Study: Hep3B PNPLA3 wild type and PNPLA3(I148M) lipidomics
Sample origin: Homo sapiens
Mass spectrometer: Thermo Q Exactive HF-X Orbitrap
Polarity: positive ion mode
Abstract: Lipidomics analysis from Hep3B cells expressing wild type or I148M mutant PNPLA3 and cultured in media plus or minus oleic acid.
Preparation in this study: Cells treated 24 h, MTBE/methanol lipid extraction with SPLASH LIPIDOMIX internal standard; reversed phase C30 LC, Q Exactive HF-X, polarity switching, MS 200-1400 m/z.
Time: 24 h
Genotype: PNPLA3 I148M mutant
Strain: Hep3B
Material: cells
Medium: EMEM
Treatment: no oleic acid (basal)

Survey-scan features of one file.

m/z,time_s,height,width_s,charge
239.149,49,1.2e6,17,-
268.104,49,7.4e5,7,1
300.201,49,5.9e5,16,1
206.894,51,7.3e5,4,-
256.820,51,6.2e5,3,-
296.066,52,4.9e6,4,-
216.923,52,3.7e6,4,-
348.079,52,3.5e6,4,1
305.157,52,1.8e6,10,1
242.925,52,1.5e6,4,-
216.063,52,1.5e6,7,1
221.018,52,1.3e6,5,-
218.920,52,1.2e6,4,-
238.045,52,1.1e6,5,-
232.896,52,9.9e5,4,-
349.183,52,6.9e5,9,1
284.910,52,6.7e5,4,-
416.067,52,6.6e5,4,-
260.027,52,6.4e5,4,-
226.951,53,6.4e6,5,1
261.131,53,5.5e6,10,1
284.106,53,4.4e6,6,1
306.088,53,2.1e6,4,-
414.336,53,1.6e6,9,1
277.105,53,1.5e6,5,1
283.110,53,1.1e6,6,-
294.938,53,9.1e5,4,-
328.070,53,7.7e5,4,-
256.175,53,6.9e5,16,-
321.130,53,6.3e5,8,-
362.926,53,5.9e5,6,-
213.110,54,1.2e6,7,-
231.120,54,7.8e5,8,-
245.136,54,7.3e5,7,-
275.146,54,6.2e5,7,-
401.326,55,1.0e6,9,2
201.110,55,7.1e5,8,-
243.120,56,9.4e5,6,-
400.319,56,5.9e5,9,2
215.125,57,6.1e6,8,1
209.201,57,5.8e6,7,1
398.341,58,5.6e6,8,1
257.136,58,4.5e6,6,1
331.209,58,3.6e6,7,1
233.078,58,2.1e6,8,1
271.151,58,1.6e6,8,1
448.233,58,1.5e6,10,1
431.206,58,1.3e6,8,-
469.162,58,1.0e6,7,1
453.187,58,9.1e5,8,1
301.162,58,7.9e5,7,-
259.151,58,7.6e5,7,-
389.250,58,6.5e5,6,-
289.141,58,6.4e5,7,-
229.141,59,3.7e6,7,1
315.177,59,3.2e6,6,1
315.084,59,3.1e6,6,1
225.138,59,2.7e6,9,1
251.185,59,2.4e6,9,1
277.128,59,1.7e6,9,-
254.136,59,1.6e6,7,-
294.154,59,1.2e6,9,-
439.353,59,1.1e6,7,1
309.227,59,6.4e5,8,-
429.190,60,1.4e6,8,1
446.217,60,1.1e6,8,1
207.159,60,8.7e5,9,-
451.172,60,7.8e5,6,1
467.146,60,6.7e5,6,1
224.185,60,6.7e5,8,-
250.178,61,6.9e5,6,-
232.190,61,6.1e5,7,-
317.136,62,2.5e6,9,1
306.290,62,6.4e5,11,-
239.127,62,6.3e5,7,-
333.109,62,6.1e5,7,-
322.186,63,2.0e6,6,-
259.123,63,9.0e5,8,1
273.091,63,8.8e5,7,-
228.196,64,1.4e6,8,-
346.252,64,1.2e6,10,1
357.956,64,2.0e6,7,1
675.313,64,6.5e5,4,-
340.211,65,1.4e6,8,1
503.311,66,1.0e6,10,-
214.465,66,8.5e5,14,-
294.227,66,7.9e5,7,-
295.153,66,7.3e5,9,-
441.208,66,6.4e5,12,-
321.226,66,6.2e5,6,-
322.258,66,5.9e5,8,-
488.300,67,6.4e6,11,1
846.441,67,4.1e6,9,1
514.316,67,3.3e6,11,1
544.363,67,2.8e6,11,1
461.256,67,2.2e6,10,1
338.253,67,1.4e6,8,-
277.143,67,1.1e6,8,-
299.183,67,1.1e6,10,-
295.117,67,1.1e6,10,1
